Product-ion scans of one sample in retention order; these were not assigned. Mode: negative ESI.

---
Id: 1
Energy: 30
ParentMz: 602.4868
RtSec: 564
peak_mz: [202.079,203.086,202.102,201.071,378.997,357.920,158.923]
I: [999,532,61,49,37,35,30]

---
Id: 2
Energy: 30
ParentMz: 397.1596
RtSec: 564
peak_mz: [202.079,203.086,339.200,61.988,202.055,96.960,201.072,126.976,274.762,323.227,150.154]
I: [999,522,231,83,64,52,43,37,37,37,33]

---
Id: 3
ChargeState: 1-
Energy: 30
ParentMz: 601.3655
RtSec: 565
peak_mz: [601.359,202.079,203.086,325.185,339.199,135.945,80.965,96.960,326.189,337.313,255.095,135.846,95.976]
I: [999,328,184,49,43,21,20,15,14,13,12,12,11]

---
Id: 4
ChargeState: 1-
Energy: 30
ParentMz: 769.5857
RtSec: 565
peak_mz: [202.079,203.085,255.233,295.265,281.249,545.121,646.722,374.905,212.181]
I: [999,595,184,94,48,40,38,36,35]

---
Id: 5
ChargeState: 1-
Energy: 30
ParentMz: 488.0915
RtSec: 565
peak_mz: [202.079,203.087,224.068,200.050,227.068,325.721,98.058,324.832]
I: [999,457,102,51,47,34,32,30]

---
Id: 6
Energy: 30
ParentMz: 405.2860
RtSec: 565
peak_mz: [202.079,203.086,80.965,96.960]
I: [999,543,185,53]

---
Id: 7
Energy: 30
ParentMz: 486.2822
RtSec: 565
peak_mz: [202.079,203.086,486.281,224.068,376.849,102.006,202.024,187.832]
I: [999,548,187,48,41,38,35,33]

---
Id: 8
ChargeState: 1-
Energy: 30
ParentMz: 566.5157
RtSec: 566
peak_mz: [202.079,203.086,566.518,59.938,135.945]
I: [999,539,88,37,37]

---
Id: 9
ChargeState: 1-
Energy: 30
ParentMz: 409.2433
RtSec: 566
peak_mz: [202.079,203.086,391.234,325.185,135.945,187.060,221.030,234.741,201.070,148.825,253.105]
I: [999,476,114,85,71,42,39,37,37,36,33]

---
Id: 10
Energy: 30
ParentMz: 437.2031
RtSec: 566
peak_mz: [202.079,203.086,202.102,314.879,132.035]
I: [999,544,52,43,40]

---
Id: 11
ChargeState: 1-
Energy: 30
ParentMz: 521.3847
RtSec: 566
peak_mz: [202.079,203.086,163.113,202.102,201.070,477.387,219.852,155.872,339.201]
I: [999,444,161,65,52,35,32,31,29]

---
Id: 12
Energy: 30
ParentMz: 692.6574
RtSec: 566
peak_mz: [202.079,203.086,330.015,113.083,538.700]
I: [999,466,34,33,30]

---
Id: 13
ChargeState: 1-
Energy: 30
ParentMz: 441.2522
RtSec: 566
peak_mz: [441.254,202.079,203.086,96.960,61.988,339.199,340.203,135.945,268.129,80.965,202.102,70.030,283.264,341.198,106.938,292.000]
I: [999,204,107,44,41,23,20,18,15,14,11,10,9,8,7,7]

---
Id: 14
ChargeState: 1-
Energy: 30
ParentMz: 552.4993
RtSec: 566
peak_mz: [202.079,203.086,202.102,261.223,552.495,229.736,61.988,190.908]
I: [999,506,55,51,46,34,34,34]

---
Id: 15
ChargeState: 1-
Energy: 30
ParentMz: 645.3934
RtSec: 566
peak_mz: [202.079,203.086,645.388,627.527,339.201,202.102,325.185,481.907,452.173,114.971]
I: [999,579,394,97,70,61,41,40,34,32]

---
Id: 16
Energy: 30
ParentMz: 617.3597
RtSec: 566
peak_mz: [202.079,203.086,617.356,172.158,120.007,110.981]
I: [999,570,318,38,36,31]

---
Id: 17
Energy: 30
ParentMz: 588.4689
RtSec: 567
peak_mz: [202.079,203.087,588.463,186.088,173.921,215.809,143.816]
I: [999,478,183,38,38,34,29]

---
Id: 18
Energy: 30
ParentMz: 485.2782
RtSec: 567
peak_mz: [202.079,485.279,203.086,224.068,180.078,144.024,200.050,96.069,143.045]
I: [999,587,545,205,45,44,41,34,30]

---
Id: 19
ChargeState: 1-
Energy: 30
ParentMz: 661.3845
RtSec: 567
peak_mz: [202.079,203.087,661.383,339.201,325.186,73.910,79.874,382.720,429.159]
I: [999,522,208,60,41,37,37,34,33]

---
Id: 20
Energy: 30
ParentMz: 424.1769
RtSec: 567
peak_mz: [202.079,203.085,339.198,61.988,80.965,202.102,82.961,96.960,135.945,50.906]
I: [999,498,219,133,73,60,59,43,39,31]

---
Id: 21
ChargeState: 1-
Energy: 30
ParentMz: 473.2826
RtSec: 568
peak_mz: [473.282,202.079,203.086,339.199,61.989,135.945,94.981,80.965,213.051,166.062,194.058]
I: [999,91,49,23,16,10,9,8,7,6,6]

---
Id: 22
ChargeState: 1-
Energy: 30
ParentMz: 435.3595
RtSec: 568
peak_mz: [202.079,203.086,389.354,435.360,417.353,403.308,160.093,258.131]
I: [999,497,117,102,48,42,37,35]

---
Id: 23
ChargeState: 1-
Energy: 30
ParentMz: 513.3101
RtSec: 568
peak_mz: [513.310,202.079,203.086,339.199,57.035,135.945,61.988,96.960,137.941,154.947,340.205,129.055,201.072,240.135,202.907,295.330,147.192,178.816,124.901]
I: [999,258,134,130,49,32,32,29,20,17,15,14,14,12,12,11,10,9,9]

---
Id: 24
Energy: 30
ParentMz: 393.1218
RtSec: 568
peak_mz: [202.079,203.086,202.055,135.946,202.102,102.896,346.744,77.935]
I: [999,546,81,70,59,36,32,32]

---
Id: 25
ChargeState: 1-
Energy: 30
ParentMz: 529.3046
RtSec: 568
peak_mz: [202.079,203.086,529.303,96.960,76.007]
I: [999,535,391,48,35]

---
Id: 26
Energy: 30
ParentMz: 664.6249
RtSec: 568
peak_mz: [202.079,203.086,202.102,325.184,340.045,201.071,99.931,404.253,102.133]
I: [999,569,66,54,39,36,35,34,30]

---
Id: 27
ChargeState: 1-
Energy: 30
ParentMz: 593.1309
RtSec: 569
peak_mz: [202.079,203.086,121.030,339.200,209.046,202.055,311.220,63.006,298.732,300.108,273.697,281.247]
I: [999,584,159,119,109,67,43,38,37,37,34,33]

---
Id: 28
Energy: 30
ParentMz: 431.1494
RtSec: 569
peak_mz: [202.079,203.086,202.102,153.068,325.184,249.127,80.965,223.147,94.981,57.074,237.221]
I: [999,550,57,47,40,40,38,34,33,33,30]

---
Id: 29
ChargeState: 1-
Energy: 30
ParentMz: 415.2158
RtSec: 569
peak_mz: [202.079,203.086,152.987,415.215,202.055,261.222,119.843]
I: [999,501,106,94,56,44,33]

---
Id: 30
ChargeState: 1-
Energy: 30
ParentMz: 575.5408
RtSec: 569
peak_mz: [202.079,203.086,281.249,202.102,282.254,201.072,436.403,65.961]
I: [999,517,203,48,37,34,31,28]

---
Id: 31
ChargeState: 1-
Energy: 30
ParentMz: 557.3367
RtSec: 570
peak_mz: [557.335,202.079,203.086,61.927,61.988,473.284,339.200,80.965,135.945,96.960,325.185,311.172,509.835,339.153,340.203,269.006,506.144,72.993,253.080,181.190]
I: [999,387,215,41,35,31,28,26,25,25,18,15,14,14,14,12,12,12,11,10]

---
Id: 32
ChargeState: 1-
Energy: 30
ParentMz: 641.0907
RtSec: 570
peak_mz: [202.079,203.087,72.027,76.898]
I: [999,461,31,28]

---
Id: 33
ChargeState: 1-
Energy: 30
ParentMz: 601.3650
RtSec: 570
peak_mz: [601.360,202.079,203.086,325.185,80.965,339.198,135.945,96.960,302.221,311.167,94.981,85.030,137.941,95.976,297.244]
I: [999,487,247,57,44,44,31,30,18,17,16,16,16,15,14]

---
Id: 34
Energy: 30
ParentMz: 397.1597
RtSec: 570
peak_mz: [202.079,203.086,339.198,61.988,202.055,397.160,201.070,96.959,242.103,340.199,104.004,60.027]
I: [999,515,144,73,66,57,38,30,30,29,27,24]

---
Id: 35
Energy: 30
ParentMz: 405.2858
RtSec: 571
peak_mz: [202.079,203.086,80.965,202.055,387.276,355.825]
I: [999,487,135,58,38,29]

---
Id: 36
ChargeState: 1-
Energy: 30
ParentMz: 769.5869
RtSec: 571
peak_mz: [202.079,203.087,255.233,295.266,281.250,500.266,137.925,121.921]
I: [999,406,122,70,51,25,24,22]

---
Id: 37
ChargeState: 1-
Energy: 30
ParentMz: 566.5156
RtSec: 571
peak_mz: [202.079,203.085,566.517,325.185,339.197,201.071,60.051,494.210,297.714]
I: [999,450,66,36,34,34,26,25,25]

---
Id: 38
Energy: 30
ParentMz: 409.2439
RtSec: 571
peak_mz: [202.079,203.087,325.186,391.235,135.945,202.102,405.722,119.017]
I: [999,563,98,91,75,57,35,31]

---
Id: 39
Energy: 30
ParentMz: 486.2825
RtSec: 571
peak_mz: [202.079,203.086,486.284,202.102,202.055,224.070,96.961,451.490,202.979]
I: [999,595,126,64,58,51,36,32,31]

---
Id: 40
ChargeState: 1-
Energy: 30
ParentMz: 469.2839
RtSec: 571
peak_mz: [202.079,469.283,203.086,61.989,274.710,390.384,175.901]
I: [999,619,512,50,34,31,28]

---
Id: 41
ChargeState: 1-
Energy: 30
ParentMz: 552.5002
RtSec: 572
peak_mz: [202.079,203.086,202.055,202.102,261.224,202.975,58.897,240.733,304.047]
I: [999,499,61,55,52,27,25,25,25]

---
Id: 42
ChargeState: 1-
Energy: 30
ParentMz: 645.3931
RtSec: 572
peak_mz: [202.079,203.086,645.388,202.102,627.523,339.201,390.857,126.882]
I: [999,539,343,58,52,49,30,27]

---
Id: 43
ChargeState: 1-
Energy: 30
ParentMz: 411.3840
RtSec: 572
peak_mz: [202.079,203.086,411.386,202.102,135.944,59.080,174.187,128.958,186.217,272.316]
I: [999,507,70,59,44,33,31,31,30,30]

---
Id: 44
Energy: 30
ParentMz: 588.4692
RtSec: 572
peak_mz: [202.079,203.086,588.465,202.102,202.055,157.975]
I: [999,419,172,58,54,28]

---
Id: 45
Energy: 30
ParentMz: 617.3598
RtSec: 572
peak_mz: [202.079,203.087,617.355,339.198,203.110,202.102,201.071,447.339,390.971,80.966,202.057]
I: [999,584,254,61,56,51,42,31,30,26,26]

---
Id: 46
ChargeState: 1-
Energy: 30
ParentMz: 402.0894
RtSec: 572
peak_mz: [402.089,202.079,96.960,339.199,360.041,196.028,203.086,121.029,61.988,313.071,342.031,94.981,359.034,384.079,79.957,80.965,153.981,325.183,119.017,146.062,314.076,202.055,166.062,340.205,339.250,95.976,122.033,225.054]
I: [999,739,689,656,495,446,348,205,140,132,117,113,110,92,92,91,89,64,54,52,49,47,46,42,42,41,40,34]

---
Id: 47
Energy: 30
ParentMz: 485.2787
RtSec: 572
peak_mz: [202.079,485.278,203.087,224.069,180.078,200.050,166.063,201.072,149.036,249.131,155.028,84.061,194.059]
I: [999,455,415,128,54,46,42,37,30,29,27,26,25]

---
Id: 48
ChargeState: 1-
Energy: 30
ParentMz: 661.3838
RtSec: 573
peak_mz: [202.079,203.086,661.376,325.185,339.202,202.102,201.068]
I: [999,543,190,92,58,53,30]

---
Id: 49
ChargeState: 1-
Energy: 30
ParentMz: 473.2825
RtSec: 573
peak_mz: [473.282,202.079,203.086,339.199,61.988,94.981,135.945,166.063,195.042,200.051,96.961]
I: [999,107,55,25,14,12,7,6,6,5,5]

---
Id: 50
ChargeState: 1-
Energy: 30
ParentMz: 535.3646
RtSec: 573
peak_mz: [202.079,203.086,163.113,491.375,283.261,339.202,113.992,111.024]
I: [999,463,82,60,34,31,26,25]

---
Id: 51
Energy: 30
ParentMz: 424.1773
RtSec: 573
peak_mz: [202.079,203.086,339.199,61.989,82.961,80.965,135.945,340.202,99.055,220.875]
I: [999,473,153,101,53,48,37,35,33,28]

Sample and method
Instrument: Thermo Orbitrap Exploris 120
Preparation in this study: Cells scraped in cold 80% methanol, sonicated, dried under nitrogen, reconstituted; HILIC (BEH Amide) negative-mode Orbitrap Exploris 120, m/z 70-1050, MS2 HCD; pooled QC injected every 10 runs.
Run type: pooled QC
Run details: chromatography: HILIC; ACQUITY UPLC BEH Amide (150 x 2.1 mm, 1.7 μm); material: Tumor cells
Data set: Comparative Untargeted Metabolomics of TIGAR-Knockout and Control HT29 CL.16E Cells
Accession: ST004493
